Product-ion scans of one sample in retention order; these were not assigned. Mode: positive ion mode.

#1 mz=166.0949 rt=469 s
    120.0808|100
    124.0861|199
    125.0915|155
    149.0759|78
    151.0161|29
    166.0984|999

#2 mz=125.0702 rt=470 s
    116.9724|999

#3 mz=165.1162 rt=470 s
    124.0814|999
    138.1071|437
    148.0772|381

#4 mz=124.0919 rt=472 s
    83.0634|999

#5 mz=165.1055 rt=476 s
    107.0610|594
    124.0879|999
    125.0621|457
    137.0818|508
    148.0854|388

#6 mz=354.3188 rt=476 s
    95.0158|54
    99.0626|61
    147.0832|46
    313.2924|180
    314.2931|40
    331.3022|981
    332.3040|199
    333.3123|44
    349.3118|77
    354.3183|999

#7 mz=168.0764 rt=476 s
    110.0712|464
    127.0790|490
    150.0874|239
    151.0133|999
    152.0146|438
    168.0758|832

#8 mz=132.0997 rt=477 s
    86.0955|324
    132.1013|999

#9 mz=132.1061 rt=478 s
    86.0973|999
    87.0174|113

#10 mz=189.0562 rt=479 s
    130.0168|657
    148.0873|684
    172.0423|383
    172.0881|999
    173.0407|657
    189.0594|451

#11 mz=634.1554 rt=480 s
    117.0902|833
    166.1261|601
    225.0662|543
    283.0752|543
    287.0018|579
    297.0800|594
    359.0660|594
    372.0974|702
    373.1032|543
    374.1046|999

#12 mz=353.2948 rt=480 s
    97.0468|40
    99.0610|41
    113.0757|35
    117.0733|53
    131.0892|81
    147.0823|75
    313.2927|156
    331.3035|999
    332.3065|187
    349.3211|46

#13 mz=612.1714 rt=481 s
    223.0652|516
    224.0676|274
    285.0078|586
    299.0605|212
    355.0699|495
    356.0656|333
    359.0320|312
    371.0992|999
    372.1012|507
    373.0971|433

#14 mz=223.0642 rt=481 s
    150.0861|432
    177.9625|313
    182.0860|93
    200.9761|262
    201.9794|423
    204.1390|288
    223.0617|999

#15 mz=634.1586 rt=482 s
    135.1019|297
    143.1035|242
    210.1219|218
    226.0554|218
    231.1596|239
    287.1521|422
    301.0581|239
    373.1071|311
    518.2185|239
    634.1554|999

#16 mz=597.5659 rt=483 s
    82.9437|94
    113.0787|166
    115.0719|87
    133.0764|74
    141.0905|69
    148.0466|96
    226.2318|66
    313.2971|71
    329.1883|74
    597.5608|999

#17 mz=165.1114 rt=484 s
    124.0880|297
    148.0847|104
    165.1099|999

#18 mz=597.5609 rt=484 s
    181.0781|147
    256.1469|129
    313.2894|119
    349.2497|104
    349.3128|96
    393.1958|147
    464.2418|104
    594.5807|107
    595.4245|101
    597.5668|999

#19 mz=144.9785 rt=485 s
    85.0399|486
    103.9580|187
    104.0439|999
    121.9677|717
    129.0281|181
    144.9821|391

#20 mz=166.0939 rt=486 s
    120.0828|39
    124.0861|197
    148.0872|35
    166.0972|999

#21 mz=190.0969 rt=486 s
    147.0482|404
    173.0358|269
    175.0783|139
    190.1007|999

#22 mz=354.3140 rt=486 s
    95.0171|53
    99.0620|46
    117.0723|37
    131.0891|39
    313.2931|177
    314.2947|35
    331.3021|999
    332.3045|190
    349.3142|75
    354.3177|802

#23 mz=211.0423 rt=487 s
    106.0649|381
    150.0669|198
    152.0055|999
    168.0739|664
    169.0815|149
    211.0404|487

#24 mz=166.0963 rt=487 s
    124.0810|126
    166.0990|999

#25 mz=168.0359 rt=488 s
    108.0494|91
    109.0039|142
    124.0951|91
    150.0641|219
    151.0118|554
    168.0380|999

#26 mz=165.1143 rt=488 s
    124.0869|463
    125.0711|116
    130.0246|95
    148.0882|212
    165.1150|999

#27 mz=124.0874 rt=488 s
    123.0899|35
    123.9654|16
    124.0375|112
    124.0589|12
    124.0868|999

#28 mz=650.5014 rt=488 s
    108.0866|45
    117.0889|78
    157.1228|43
    233.1717|39
    291.2259|60
    349.2495|65
    381.2666|68
    462.3547|150
    463.3653|45
    650.4925|999

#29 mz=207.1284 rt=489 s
    148.0633|222
    148.0801|134
    149.0917|199
    165.0755|149
    165.1129|999
    166.1008|371
    166.1205|234
    190.1245|180

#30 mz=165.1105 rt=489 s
    105.0438|323
    122.0668|542
    124.0854|666
    165.1122|999

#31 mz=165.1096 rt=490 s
    122.0949|90
    124.0908|239
    125.0741|59
    125.0921|49
    148.0863|259
    165.1103|999

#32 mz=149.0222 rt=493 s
    148.0831|244
    149.0225|999
    149.0833|169

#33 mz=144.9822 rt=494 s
    104.0458|491
    121.9681|896
    144.9809|999

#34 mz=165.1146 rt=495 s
    120.0819|215
    124.0877|734
    165.1156|999

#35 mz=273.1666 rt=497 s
    107.0711|341
    131.0578|348
    149.0695|272
    164.0672|259
    214.1108|360
    230.1519|316
    231.1436|228
    236.1633|392
    271.1588|373
    273.1691|999

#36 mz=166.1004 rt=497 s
    121.0733|46
    124.0877|253
    125.0762|51
    151.0211|53
    166.0982|999

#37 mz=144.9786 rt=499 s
    103.0432|170
    103.9515|144
    104.0502|259
    121.9642|999
    123.9585|138
    144.9803|211

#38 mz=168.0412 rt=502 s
    109.0269|488
    125.0793|885
    151.0076|999

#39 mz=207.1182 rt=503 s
    89.0337|82
    124.0829|155
    148.0948|215
    165.1120|999
    166.0997|672
    189.1019|207

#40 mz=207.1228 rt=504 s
    104.0468|66
    106.0752|90
    148.0893|146
    150.0683|119
    164.1070|102
    165.1138|690
    166.0974|86
    167.0977|67
    180.7970|48
    207.1216|999

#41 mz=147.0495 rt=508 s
    104.0456|999
    123.9611|430
    130.0259|524
    133.9568|107

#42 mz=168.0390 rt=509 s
    86.0484|201
    109.0720|67
    125.0907|355
    128.0477|104
    150.0679|196
    151.0102|334
    152.0050|589
    152.8138|63
    168.0378|999

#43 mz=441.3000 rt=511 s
    80.9475|671
    169.0363|671
    354.1369|999
    382.0633|827
    385.1967|437
    386.2021|453
    425.3149|749
    439.1780|531
    439.2071|390
    439.2503|515

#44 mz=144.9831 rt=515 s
    84.0602|71
    85.0471|138
    102.0650|65
    103.9534|129
    104.0437|338
    121.9672|693
    122.9678|51
    131.9577|178
    144.9807|999

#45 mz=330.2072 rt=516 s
    152.0065|380
    167.1047|322
    183.0601|215
    202.0693|603
    203.1020|421
    203.9411|405
    207.1192|999
    233.1036|446
    282.0250|380
    330.2035|545

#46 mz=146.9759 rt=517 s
    104.0447|407
    105.0470|176
    121.9634|239
    123.9631|974
    124.9629|118
    129.0299|171
    130.0275|173
    131.0239|149
    134.0195|85
    146.9778|999

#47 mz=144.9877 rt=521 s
    87.0654|178
    102.0798|136
    104.0480|265
    121.9657|999
    122.9656|119
    126.0951|146
    131.9593|121

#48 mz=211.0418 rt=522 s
    126.0673|223
    152.0066|808
    155.9160|51
    168.0784|999
    169.0332|279
    171.0910|205
    185.0880|79
    211.0443|223

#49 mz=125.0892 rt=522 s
    107.0598|79
    115.9629|39
    125.0856|999

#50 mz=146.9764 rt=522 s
    104.0457|669
    121.9668|81
    123.9639|444
    129.0408|122
    146.9798|999

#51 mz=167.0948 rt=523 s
    92.1087|85
    124.0875|782
    125.0867|410
    149.0766|179
    151.0141|179
    167.0919|999

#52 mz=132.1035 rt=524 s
    86.0940|520
    121.9705|534
    132.1035|999

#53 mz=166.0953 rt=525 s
    107.0530|60
    124.0865|260
    125.0712|56
    148.0929|50
    150.0695|38
    166.0968|999

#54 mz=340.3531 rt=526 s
    119.0473|685
    168.0428|514
    213.1579|657
    238.1275|999
    299.1966|999

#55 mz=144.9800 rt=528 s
    103.0454|86
    103.9558|68
    104.0454|79
    121.9658|721
    131.9656|56
    144.9806|999

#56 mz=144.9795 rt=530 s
    103.0512|85
    104.0458|67
    121.9657|681
    122.0192|39
    122.9689|35
    129.0317|89
    131.9604|183
    144.9812|999

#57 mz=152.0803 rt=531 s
    111.1980|46
    152.0811|999

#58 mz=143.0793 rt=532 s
    84.0445|55
    101.0276|200
    101.0715|456
    143.0824|999

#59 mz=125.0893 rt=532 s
    124.0558|20
    124.0872|999
    125.0877|263

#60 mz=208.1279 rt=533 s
    124.0896|188
    148.0892|263
    150.0652|886
    165.1120|999
    167.1001|473
    173.0281|368
    208.1261|864

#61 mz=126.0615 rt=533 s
    125.0425|125
    125.0692|274
    125.0909|822
    125.8438|41
    126.0646|999
    126.0858|80

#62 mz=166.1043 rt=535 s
    124.0877|999
    125.0767|354
    148.0850|207
    149.0194|211

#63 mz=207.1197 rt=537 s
    124.0874|160
    125.0676|235
    148.0823|142
    151.0114|138
    165.1133|999
    166.0989|351
    166.1159|380
    167.0996|213
    191.1152|153

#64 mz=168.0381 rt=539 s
    124.0961|658
    125.0809|607
    150.0663|569
    151.0124|620
    152.0078|999

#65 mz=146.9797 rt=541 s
    104.0467|752
    105.9524|68
    123.9667|506
    130.0240|193
    133.9589|132
    146.9801|999

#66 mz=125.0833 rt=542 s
    108.0627|85
    125.0842|999

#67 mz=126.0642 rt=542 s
    125.0836|516
    125.6543|22
    126.0654|999
    126.0967|119

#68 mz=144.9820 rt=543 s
    85.0396|106
    104.0454|132
    121.9641|560
    123.1589|26
    129.0293|40
    144.9830|999

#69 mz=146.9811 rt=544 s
    87.0190|221
    104.0444|310
    105.9563|139
    123.9662|999

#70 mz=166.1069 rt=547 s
    83.0583|385
    107.0637|341
    124.0855|999
    148.0944|502

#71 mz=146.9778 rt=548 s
    86.0996|175
    104.0470|663
    105.0501|127
    105.9538|112
    121.9652|169
    122.9605|82
    123.9651|965
    124.0420|46
    130.0261|380
    146.9814|999

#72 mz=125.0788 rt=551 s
    96.0856|999

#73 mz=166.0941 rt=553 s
    109.0752|50
    124.0851|84
    125.0583|104
    125.0881|60
    166.0971|999

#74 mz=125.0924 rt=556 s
    107.0626|999

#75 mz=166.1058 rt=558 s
    124.0848|999
    125.0681|360

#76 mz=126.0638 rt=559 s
    118.0835|20
    126.0664|999

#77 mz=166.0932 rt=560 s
    83.0587|36
    120.0786|37
    124.0876|171
    133.0400|25
    148.0827|62
    151.0107|25
    166.0969|999

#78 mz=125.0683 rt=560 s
    84.0562|999

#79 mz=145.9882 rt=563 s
    103.0495|88
    104.0444|938
    105.0408|85
    121.9656|999
    122.9663|99
    123.9627|302
    129.0304|72
    133.9520|70

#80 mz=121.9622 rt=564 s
    105.0679|506
    109.1449|999

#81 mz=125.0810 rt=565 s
    83.0591|999
    85.0419|906

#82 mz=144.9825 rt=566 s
    103.9560|175
    121.9640|450
    122.9687|69
    144.9809|999

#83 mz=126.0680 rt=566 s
    125.0854|504
    125.1080|137
    125.2570|13
    125.7805|57
    126.0663|999
    126.1815|61

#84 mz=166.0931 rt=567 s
    124.0848|999
    151.0099|75
    151.1011|46

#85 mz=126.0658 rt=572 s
    125.0847|999
    126.0652|866

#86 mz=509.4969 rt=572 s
    199.1706|233
    253.2610|333
    254.2479|983
    255.2490|281
    281.2936|309
    282.2760|822
    283.2845|899
    299.3069|201
    505.3251|189
    509.5025|999

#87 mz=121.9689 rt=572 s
    103.9559|698
    104.9555|500
    121.9654|999

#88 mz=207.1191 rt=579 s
    165.0827|189
    165.1164|999
    166.1016|49
    170.0254|149
    190.1008|192

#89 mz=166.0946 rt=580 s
    124.0857|104
    166.0976|999

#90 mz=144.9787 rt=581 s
    103.9554|25
    104.0446|171
    121.9666|999
    131.9640|92

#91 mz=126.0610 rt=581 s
    125.0567|68
    125.0797|342
    126.0638|999

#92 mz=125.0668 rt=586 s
    124.0867|999
    125.0727|91
    125.0896|120

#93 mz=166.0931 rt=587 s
    124.0867|999

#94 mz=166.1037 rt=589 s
    120.0740|173
    124.0891|999
    148.0829|306

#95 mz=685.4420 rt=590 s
    233.1809|106
    254.0490|44
    255.1538|30
    265.1034|30
    303.0859|31
    349.8116|40
    387.2425|36
    609.3779|32
    621.4307|33
    685.4396|999

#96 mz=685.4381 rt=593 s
    99.0795|9
    175.1301|9
    262.0879|8
    291.2222|7
    371.2309|8
    425.3168|6
    442.3205|7
    496.2607|6
    608.3967|6
    685.4314|999

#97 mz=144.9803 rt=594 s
    103.0485|94
    103.9572|171
    104.0367|31
    105.8482|43
    121.9654|893
    144.9840|999

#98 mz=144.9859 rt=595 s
    85.0373|110
    121.9680|657
    132.0599|25
    144.9825|999

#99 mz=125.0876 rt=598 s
    83.0598|999

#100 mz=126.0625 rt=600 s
    116.9729|999
    124.0930|701

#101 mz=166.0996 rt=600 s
    123.0909|65
    124.0907|190
    125.0863|21
    166.0975|999

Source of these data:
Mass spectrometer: maXis
Run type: blank
Dataset: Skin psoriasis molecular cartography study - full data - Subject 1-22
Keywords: Skin, Psoriasis
Repository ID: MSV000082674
